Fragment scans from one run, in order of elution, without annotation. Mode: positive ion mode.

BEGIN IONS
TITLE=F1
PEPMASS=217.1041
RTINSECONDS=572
80.9422 7
98.9719 13
131.9723 8
133.9288 14
148.0119 7
151.9341 23
153.9171 10
156.8718 12
157.0778 7
172.9899 12
177.0070 9
178.1356 11
181.1238 7
181.1598 8
203.9713 16
212.9933 7
217.1029 100
END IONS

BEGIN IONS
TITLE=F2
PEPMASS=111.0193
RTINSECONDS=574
77.9996 22
78.9976 51
83.9918 13
87.0031 73
88.0038 98
89.0024 19
96.0089 23
97.0090 60
97.9974 11
99.0171 29
100.0121 100
106.0134 47
109.0199 27
END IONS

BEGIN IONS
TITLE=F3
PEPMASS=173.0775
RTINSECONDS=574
97.9437 6
113.9430 9
128.1043 8
131.9259 11
133.9311 7
154.9643 7
173.0764 100
END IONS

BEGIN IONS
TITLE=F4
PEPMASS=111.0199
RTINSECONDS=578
77.9980 19
78.9993 32
79.9974 12
87.0028 58
88.0043 100
89.0027 12
91.0086 7
97.0059 38
97.0250 8
97.9974 6
99.0136 29
99.9883 9
100.0127 53
106.0155 11
109.0150 9
END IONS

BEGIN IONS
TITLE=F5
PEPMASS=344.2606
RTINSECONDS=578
83.0769 8
85.0287 7
110.9788 9
123.1196 10
129.0767 10
135.0007 9
139.0176 15
147.0415 10
183.0679 9
215.0563 10
240.2701 67
248.2042 10
252.8078 8
264.2213 11
264.2675 18
277.9485 13
295.1927 10
301.1484 9
302.1495 12
324.3560 9
331.1946 12
344.2625 100
END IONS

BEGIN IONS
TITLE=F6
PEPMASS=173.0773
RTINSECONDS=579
112.9398 6
131.9520 12
132.1009 5
132.8922 7
132.9550 11
133.9282 23
133.9687 7
149.9357 16
150.9695 10
151.9424 12
155.9664 10
161.9547 7
173.0758 100
END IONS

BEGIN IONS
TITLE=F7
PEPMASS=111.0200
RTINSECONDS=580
77.9981 23
78.9755 8
78.9998 8
82.9989 5
83.9965 18
86.9898 8
87.0028 32
88.0042 100
97.0087 78
99.0129 44
99.8806 7
99.9502 6
100.0113 46
100.1307 7
100.9925 7
101.0081 8
105.0103 9
106.0133 22
109.0179 23
END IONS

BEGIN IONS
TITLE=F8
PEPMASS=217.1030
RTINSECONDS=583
80.9448 9
110.1036 5
119.0841 9
133.0937 8
133.9271 7
136.0388 8
140.0391 7
141.9662 7
155.0092 5
157.1031 8
164.9842 6
166.9820 5
171.1166 7
171.9475 5
175.9626 5
176.9709 5
193.9713 10
197.1192 8
200.0007 12
201.1394 8
203.1746 11
217.1050 100
END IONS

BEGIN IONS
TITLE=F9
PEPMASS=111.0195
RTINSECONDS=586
77.9961 33
78.9991 13
82.9947 17
83.9979 63
87.0049 67
88.0038 97
89.0015 53
96.0084 31
97.0089 67
99.0173 33
100.0160 27
109.0178 100
END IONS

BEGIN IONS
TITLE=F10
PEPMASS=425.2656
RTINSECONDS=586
85.0281 6
96.0435 2
130.9994 2
131.0764 3
136.0479 2
165.9920 2
184.0718 4
188.0217 2
281.1361 2
297.2771 2
337.2042 2
339.2191 2
343.2011 2
368.1995 3
369.2885 2
380.7684 2
407.7722 2
422.7195 2
422.7604 13
423.2581 4
423.7629 2
425.2648 100
END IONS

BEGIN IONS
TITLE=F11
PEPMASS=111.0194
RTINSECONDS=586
77.9988 64
78.9994 87
82.9959 18
83.9959 22
87.0038 64
88.0027 100
97.0080 89
97.8870 16
98.0026 46
99.0127 43
100.0125 61
101.0061 8
106.0125 18
109.0177 57
111.0198 27
END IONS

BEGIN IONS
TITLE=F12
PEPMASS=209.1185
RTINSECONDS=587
84.9573 8
93.0699 9
105.0746 13
123.1026 5
125.9857 6
131.0022 21
137.1340 5
139.0039 7
143.9996 5
148.0635 10
149.0103 17
149.9485 6
150.0633 11
151.0044 6
167.0243 7
168.0751 7
169.9843 10
175.1518 6
181.1067 19
188.0194 8
193.0765 7
209.1174 100
END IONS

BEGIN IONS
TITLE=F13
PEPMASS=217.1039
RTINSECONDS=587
115.0539 6
120.0890 8
128.9868 6
133.9736 12
137.9646 7
151.9411 7
152.9599 7
153.9395 6
157.0099 6
159.0058 8
163.9889 7
164.9925 10
168.9964 7
174.0613 9
177.0044 6
183.1201 8
192.9676 7
201.0146 11
203.1776 7
208.0970 7
210.9250 7
217.1046 100
END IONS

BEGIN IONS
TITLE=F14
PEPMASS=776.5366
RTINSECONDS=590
130.9991 1
184.0736 3
209.1195 7
343.1941 6
344.1960 2
398.2580 38
398.7593 18
399.2621 4
399.7630 1
401.2656 100
402.2689 19
403.2699 1
587.3982 17
587.9005 14
588.4000 5
588.8993 1
END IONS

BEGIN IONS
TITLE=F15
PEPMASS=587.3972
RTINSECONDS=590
91.0542 3
131.0008 9
131.0810 2
135.1166 1
149.0118 3
200.1119 3
203.1776 3
209.1186 36
218.1252 3
343.1935 21
344.1969 6
361.1997 2
362.2126 1
395.7354 1
398.2590 100
398.7591 54
399.2611 15
399.7613 4
400.2639 2
407.2425 3
417.2281 2
587.3990 10
END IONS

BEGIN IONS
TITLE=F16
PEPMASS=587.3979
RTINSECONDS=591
117.0733 12
130.9990 13
177.1264 14
191.0070 15
209.1196 40
211.0436 11
269.2277 11
343.1947 34
379.2869 16
395.2436 17
396.2361 12
398.2587 100
398.7604 85
399.2651 26
407.2446 28
407.7510 14
408.2419 37
411.2050 11
435.2037 24
437.1969 22
585.3748 15
587.3988 14
END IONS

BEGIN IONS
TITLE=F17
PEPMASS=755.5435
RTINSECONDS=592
86.0947 2
184.0421 2
184.0721 62
185.0752 6
374.2484 3
377.2202 3
377.2659 35
378.2682 8
386.2583 4
386.7621 4
398.2516 3
400.8029 2
401.2654 100
402.2683 27
403.2715 4
563.3932 3
564.3892 3
575.3933 3
575.9084 3
751.5273 2
752.5353 2
753.5633 2
END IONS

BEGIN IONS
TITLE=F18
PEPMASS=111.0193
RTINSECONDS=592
78.9989 25
83.0019 22
83.9962 14
87.0041 60
88.0036 64
89.0009 17
93.0421 12
96.0092 18
97.0100 100
97.9999 16
99.0144 59
100.0128 45
101.0091 37
105.9926 16
106.0141 44
109.0173 17
END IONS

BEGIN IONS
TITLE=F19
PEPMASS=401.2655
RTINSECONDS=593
81.0697 2
171.1212 3
184.0739 2
211.1196 2
223.0698 3
248.1388 2
264.1983 2
287.1275 2
311.2083 3
331.1866 2
341.1337 2
341.1785 27
341.2624 3
341.4064 2
342.1863 2
370.2731 4
371.7563 3
384.2518 2
399.2167 7
399.3084 100
399.4423 3
401.2674 61
END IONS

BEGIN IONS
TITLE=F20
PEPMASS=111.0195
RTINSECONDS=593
77.9954 32
78.9995 15
83.9956 13
87.0022 8
88.0032 100
96.0079 11
96.9931 15
97.0087 64
97.9982 13
98.0155 16
99.0123 18
99.9448 11
100.0108 33
100.0334 19
106.0130 9
106.9961 14
109.0103 11
111.0201 12
END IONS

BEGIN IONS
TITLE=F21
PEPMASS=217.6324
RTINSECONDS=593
95.0883 18
112.9883 18
117.9556 12
119.0835 14
130.9989 65
137.9218 10
149.0129 26
150.9637 14
151.0143 19
152.9775 15
153.9436 20
155.9995 10
157.9724 14
164.9929 15
176.9754 8
189.1658 9
197.0574 11
197.1178 100
207.0716 11
207.1234 11
207.9686 11
208.8445 9
END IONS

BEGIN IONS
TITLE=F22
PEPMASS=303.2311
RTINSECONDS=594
79.0542 5
93.0682 6
107.0815 6
109.0998 5
111.0793 5
122.1027 6
133.1010 12
141.0725 6
161.1378 5
162.1039 6
163.1481 7
167.1010 6
175.1449 8
179.1076 5
189.1571 7
201.1585 7
219.1382 9
221.8796 5
233.1539 8
262.0974 5
285.2239 8
303.2328 100
END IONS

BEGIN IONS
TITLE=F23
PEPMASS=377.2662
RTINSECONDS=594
79.0546 7
89.0615 7
90.0609 5
107.0616 6
121.0995 5
134.1008 5
156.9383 5
161.0285 6
167.0860 6
185.1286 6
195.1218 14
228.9333 6
244.1494 6
267.9926 5
287.2384 7
323.2265 5
335.2227 5
341.1790 12
374.7616 8
375.2528 11
375.2999 6
377.2628 100
END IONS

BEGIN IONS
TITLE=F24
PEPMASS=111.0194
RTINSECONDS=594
77.9994 33
78.9984 43
83.9938 35
87.0028 86
88.0046 100
90.9450 12
91.0089 14
96.0102 37
97.0086 37
98.0008 49
100.0103 60
101.0151 30
102.9537 16
106.0132 31
109.0177 28
END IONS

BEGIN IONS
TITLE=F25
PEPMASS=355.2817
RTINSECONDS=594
85.0958 5
95.0868 4
109.1027 9
113.0776 6
125.0582 4
138.9841 4
163.0205 5
165.1492 7
171.1388 4
178.1664 5
179.1694 4
184.0719 5
202.9971 4
210.0652 4
226.0173 4
230.1389 4
263.2371 20
263.2638 5
297.8851 4
313.0970 5
324.1163 4
355.2795 100
END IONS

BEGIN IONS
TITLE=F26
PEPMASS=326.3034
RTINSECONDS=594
97.0660 8
107.0939 12
130.0833 7
151.0394 9
152.1870 7
162.0428 7
163.1131 8
175.1432 8
194.0586 11
195.0973 9
210.0765 9
212.1687 7
215.8926 7
233.0907 12
243.8832 8
261.8939 15
275.1652 10
284.9100 16
286.2278 7
293.2148 8
308.2847 8
326.3062 100
END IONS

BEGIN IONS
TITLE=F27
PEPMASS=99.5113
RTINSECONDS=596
78.9980 38
83.9970 41
96.0107 42
97.0094 100
97.9862 30
98.0076 64
END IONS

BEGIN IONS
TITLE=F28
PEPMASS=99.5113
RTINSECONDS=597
78.9990 31
83.9966 37
87.0030 37
87.9999 57
96.0067 76
97.0080 100
98.0077 41
END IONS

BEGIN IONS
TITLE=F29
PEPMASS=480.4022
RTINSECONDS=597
85.0269 20
89.0573 7
97.0968 5
123.1150 4
140.0678 4
151.1489 4
164.1040 4
184.0730 9
184.8879 8
208.9505 4
239.1395 4
250.9477 4
280.9754 5
371.2494 5
383.6990 5
418.2053 4
418.9249 6
459.2475 5
465.3643 10
478.2377 4
478.3082 5
480.4045 100
END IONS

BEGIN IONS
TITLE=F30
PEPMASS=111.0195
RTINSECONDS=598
78.0009 17
78.9995 27
83.9978 11
88.0025 100
89.0064 14
91.0063 22
93.0033 14
96.0091 20
96.9958 13
97.0104 38
98.0028 13
98.9966 13
99.0122 24
100.0125 45
105.0106 18
106.0141 33
107.0141 9
111.0168 14
END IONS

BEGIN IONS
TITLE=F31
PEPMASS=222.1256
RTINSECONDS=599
79.0524 8
91.0548 9
95.0871 10
118.0432 20
119.0452 9
119.0843 8
130.9997 10
131.0862 10
137.9665 9
142.9352 12
151.0717 10
153.9580 15
156.0774 9
163.0269 8
164.0424 8
167.0200 8
185.1351 8
194.1352 9
199.9960 8
201.0419 10
216.1313 12
222.1268 100
END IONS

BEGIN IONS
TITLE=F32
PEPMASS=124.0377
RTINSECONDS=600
80.0458 1
83.0625 3
106.0239 4
113.9426 2
113.9641 2
115.9618 7
124.0381 100
END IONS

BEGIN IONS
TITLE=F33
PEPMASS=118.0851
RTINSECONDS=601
76.9305 5
98.9723 8
108.9453 7
115.9635 9
118.0854 100
END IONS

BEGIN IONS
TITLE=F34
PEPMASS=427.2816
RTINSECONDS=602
83.0851 8
85.0292 10
113.0929 11
125.1618 15
148.0404 8
166.0626 9
296.9022 9
298.1505 11
325.1550 8
337.2113 15
353.9601 12
378.7336 8
379.2510 10
387.3729 9
399.0705 10
399.7705 8
406.7840 10
424.7955 8
424.8224 10
425.2779 12
425.7650 11
427.2859 100
END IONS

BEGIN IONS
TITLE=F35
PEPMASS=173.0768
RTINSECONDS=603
90.9475 10
131.9301 26
133.9286 5
149.9351 12
149.9569 10
150.9668 7
153.9822 8
155.0848 6
155.9640 11
156.8905 11
173.0769 100
END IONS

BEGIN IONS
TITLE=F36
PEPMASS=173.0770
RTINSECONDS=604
130.0632 11
130.9324 7
140.9610 5
153.9633 4
155.9646 5
167.9711 13
173.0781 100
END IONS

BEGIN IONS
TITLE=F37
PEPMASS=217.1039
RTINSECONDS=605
133.9257 17
162.9905 4
174.9574 11
175.9570 3
176.9513 7
185.1138 5
192.9716 6
193.0100 3
198.1466 4
214.9028 6
217.1030 100
END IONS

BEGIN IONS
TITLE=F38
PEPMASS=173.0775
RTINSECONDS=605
125.9646 9
130.9741 20
132.1015 6
132.9277 9
133.9317 12
134.9650 12
140.9450 13
142.9713 10
143.9953 11
150.9020 10
155.9733 9
173.0753 100
END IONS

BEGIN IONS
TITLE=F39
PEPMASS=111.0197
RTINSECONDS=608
77.9973 36
78.9992 48
79.0166 24
79.9963 39
83.9938 14
84.9924 12
87.0022 42
88.0038 100
91.0073 24
93.0011 13
96.0059 12
96.9845 15
97.0098 50
97.9983 10
98.0158 11
100.0121 38
109.0180 22
111.0214 14
END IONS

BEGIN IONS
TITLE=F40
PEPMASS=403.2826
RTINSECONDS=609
107.9635 14
163.9548 11
179.1041 11
184.0728 35
186.9785 12
223.9604 16
282.1221 12
338.1909 12
369.3579 17
370.7458 13
371.7675 12
372.2404 12
387.2686 11
389.2474 11
389.7559 18
390.2489 40
400.2787 16
400.3381 12
401.2433 14
401.2708 19
401.3472 20
403.2791 100
END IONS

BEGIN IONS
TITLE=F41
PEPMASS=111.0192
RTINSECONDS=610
78.0001 20
78.9984 36
79.9216 7
79.9347 8
83.9956 7
87.0040 46
88.0027 92
91.0038 11
92.0509 20
96.0086 12
97.0086 100
98.0062 27
98.0668 5
99.0101 18
100.0121 32
106.0142 21
107.0134 13
109.0334 9
111.0209 12
END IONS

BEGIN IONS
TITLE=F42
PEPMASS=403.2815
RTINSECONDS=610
95.0839 3
162.9415 4
180.0348 3
184.0734 7
225.0937 3
225.1218 4
229.0771 4
253.1502 3
255.2657 4
294.1536 6
345.2029 5
371.2427 3
380.2481 3
389.2000 3
390.2167 4
390.2605 4
400.7687 18
401.2330 4
401.2879 12
401.3596 5
401.7709 5
403.2805 100
END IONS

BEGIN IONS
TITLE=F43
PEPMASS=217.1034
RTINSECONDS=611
80.9488 17
133.9205 12
135.9238 11
140.9884 9
153.9426 4
155.0698 8
161.0932 6
163.9879 7
164.9861 9
173.9856 6
174.0774 6
176.9588 7
217.1045 100
END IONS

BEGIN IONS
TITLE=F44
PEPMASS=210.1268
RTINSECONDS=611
85.0292 7
100.9824 7
109.1019 24
117.0716 12
123.0911 8
130.0841 7
131.0021 36
131.0862 7
134.9948 5
135.1124 5
146.9892 8
149.0118 22
150.0665 20
151.0038 6
151.1444 5
159.1193 6
166.9939 6
167.0224 20
168.0150 5
168.0761 15
199.0584 6
210.1258 100
END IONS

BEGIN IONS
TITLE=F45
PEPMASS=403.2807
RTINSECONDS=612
80.9503 3
85.0254 3
93.0627 3
102.0900 3
135.0813 3
164.1498 3
178.9799 3
184.0762 9
247.2435 4
295.1921 3
313.2567 3
361.2467 4
367.1969 3
371.7493 4
381.2217 3
384.2785 5
389.2480 4
390.2363 5
390.7589 3
401.2772 13
401.3437 9
403.2815 100
END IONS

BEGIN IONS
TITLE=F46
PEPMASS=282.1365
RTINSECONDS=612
171.0645 14
195.0869 12
205.0347 12
207.0892 13
215.1040 11
218.0684 11
219.1125 33
220.1045 13
222.1122 11
229.1132 19
233.8911 11
241.1230 20
243.1188 25
252.1252 87
253.1342 19
254.0719 11
258.1126 12
259.1380 13
259.8973 23
264.1220 32
272.9729 11
282.1370 100
END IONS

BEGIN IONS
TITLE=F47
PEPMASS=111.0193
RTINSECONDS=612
77.9985 30
78.9821 6
78.9998 15
79.0176 7
83.9972 9
86.9896 7
87.0013 6
88.0041 66
89.0029 8
89.9838 6
91.0059 15
91.0674 8
92.0133 6
93.9570 6
93.9983 3
97.0094 100
98.0008 22
100.0121 38
101.0072 4
106.0183 13
109.0187 7
111.0162 8
END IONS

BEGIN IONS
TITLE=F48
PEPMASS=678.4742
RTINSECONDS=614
124.9986 4
184.0734 100
185.0754 8
252.2702 4
260.1182 4
264.2640 4
268.2650 5
349.2141 5
352.1219 6
353.2592 9
371.0355 4
386.9292 5
405.2207 5
481.2646 4
535.4365 4
594.6263 4
610.8770 5
641.8578 4
647.0364 4
675.0460 4
675.3281 7
678.4775 59
END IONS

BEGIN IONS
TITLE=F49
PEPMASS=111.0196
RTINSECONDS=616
77.9949 13
78.9990 64
83.9952 12
87.0035 16
88.0041 100
89.0016 18
93.0024 11
97.0073 33
97.9967 37
100.0114 43
109.0170 11
END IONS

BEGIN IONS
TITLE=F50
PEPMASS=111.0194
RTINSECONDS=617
74.9354 11
78.0000 41
78.9972 94
79.9969 20
83.9942 36
87.0052 41
88.0043 48
91.0030 17
93.9971 16
97.0074 100
98.0079 26
99.0146 18
100.0107 31
101.0089 17
105.0032 17
106.0134 20
109.0167 32
END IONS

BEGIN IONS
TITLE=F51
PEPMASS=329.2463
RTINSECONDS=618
79.0557 51
91.0519 64
117.0735 82
121.1001 62
141.0023 64
177.1646 59
183.1127 49
189.1656 56
193.0016 67
201.1218 67
207.1114 72
215.1712 44
216.1465 44
216.8664 44
217.8846 64
219.1258 64
227.1440 49
245.1611 49
263.8874 82
286.9052 64
288.9611 67
321.2151 100
END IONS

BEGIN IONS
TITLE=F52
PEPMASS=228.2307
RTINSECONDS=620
83.0839 6
99.0556 5
109.0955 4
117.9538 5
119.9584 4
144.9539 7
157.8894 5
162.9936 6
169.0995 3
186.9548 3
186.9826 8
187.9803 4
204.0197 8
212.1014 3
228.2313 100
END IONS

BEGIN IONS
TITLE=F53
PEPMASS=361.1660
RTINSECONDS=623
123.0387 21
128.9920 24
150.9799 22
152.9942 21
168.9938 18
170.9939 18
176.9947 24
188.9991 21
190.9986 19
198.9994 54
225.0181 20
225.0421 19
229.0384 36
231.0329 22
238.0450 19
251.0527 26
263.0527 17
265.0786 24
342.2500 20
345.2063 22
359.1674 39
361.1622 100
END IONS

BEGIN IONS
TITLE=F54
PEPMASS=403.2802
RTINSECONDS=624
135.0043 4
145.0115 5
175.0190 5
184.0730 9
215.0179 5
240.0294 5
258.0342 5
267.7812 4
294.1457 5
331.0454 5
343.1936 24
344.1948 5
359.3585 5
361.2038 11
363.1609 6
389.2586 7
390.7462 5
400.7691 5
401.1629 9
401.2573 5
401.3496 7
403.2809 100
END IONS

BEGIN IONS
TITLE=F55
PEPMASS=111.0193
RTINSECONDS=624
77.9978 19
78.9988 21
83.9970 67
88.0022 100
92.0491 17
97.0065 52
98.0046 32
100.0116 47
108.8557 13
109.0163 11
END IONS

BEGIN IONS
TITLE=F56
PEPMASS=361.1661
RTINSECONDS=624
140.9978 21
144.9408 14
147.9616 13
154.9989 13
157.0544 17
176.9820 25
184.8800 22
184.9874 16
185.0128 13
189.0020 17
209.0482 14
223.0240 33
233.0541 18
249.0402 15
251.0354 19
265.0712 16
338.2510 20
342.2345 16
345.2077 23
359.1674 30
359.2442 33
361.1699 100
END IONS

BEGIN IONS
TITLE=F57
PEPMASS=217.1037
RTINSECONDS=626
81.0327 10
112.9758 8
125.0225 18
130.9971 8
133.9317 12
135.9234 11
149.0160 11
153.9314 8
176.9579 12
177.0838 10
192.1159 5
194.9858 12
198.1243 10
207.1336 13
217.1028 100
END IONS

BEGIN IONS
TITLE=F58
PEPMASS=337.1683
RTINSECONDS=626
153.0198 12
164.9877 8
167.0092 9
174.9865 11
176.9860 8
179.0100 8
184.9876 12
189.0023 11
192.0086 8
200.9961 12
203.0203 12
211.0259 14
219.0645 8
227.0559 9
228.0452 10
237.1140 8
239.0569 8
254.8761 10
268.0862 9
272.1465 9
280.0311 8
337.1653 100
END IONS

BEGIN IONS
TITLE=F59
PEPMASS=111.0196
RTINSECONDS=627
77.9977 15
78.9976 16
88.0040 100
89.0034 15
93.0000 15
97.0080 85
98.0090 12
100.0125 10
106.0136 30
109.0157 20
END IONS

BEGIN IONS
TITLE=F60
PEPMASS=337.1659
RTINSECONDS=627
123.0266 9
140.0641 11
148.0850 12
154.9590 18
174.0126 12
174.9850 12
175.9939 10
176.9816 14
181.0510 13
182.9932 11
186.9231 12
200.9884 12
203.0220 9
209.0573 11
211.0186 20
225.0374 19
235.0789 13
241.0694 15
269.1781 11
319.3105 10
335.1694 15
337.1698 100
END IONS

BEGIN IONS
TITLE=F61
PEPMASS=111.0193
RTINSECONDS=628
77.9980 13
78.9980 45
79.9937 11
88.0026 21
89.0003 25
91.0043 7
96.0099 14
97.0085 100
97.9998 14
99.0136 10
100.0138 24
102.9564 12
106.0145 8
END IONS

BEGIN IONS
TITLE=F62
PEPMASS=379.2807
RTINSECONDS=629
97.0941 7
153.0805 8
158.9953 5
162.0710 8
184.0693 7
211.0035 5
239.0309 7
299.1882 5
315.9018 4
333.1167 5
334.1604 6
336.1224 8
339.2223 8
344.1918 6
358.7165 18
370.2310 9
377.0691 4
377.1909 5
377.2751 11
377.3177 9
377.7728 10
379.2787 100
END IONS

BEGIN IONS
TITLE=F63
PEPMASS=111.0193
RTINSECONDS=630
78.9994 92
81.0555 22
83.9934 19
87.0029 14
88.0050 100
89.0002 46
89.0703 15
91.0049 17
92.9992 18
96.0055 18
97.0083 90
98.0039 27
99.8506 20
100.0113 36
106.0134 36
107.0131 29
109.0173 62
END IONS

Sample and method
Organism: Mus musculus
MS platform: maXis
Preparation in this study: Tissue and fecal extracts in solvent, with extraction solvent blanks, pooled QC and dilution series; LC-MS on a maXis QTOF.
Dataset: CalTech murine model autism study
Repository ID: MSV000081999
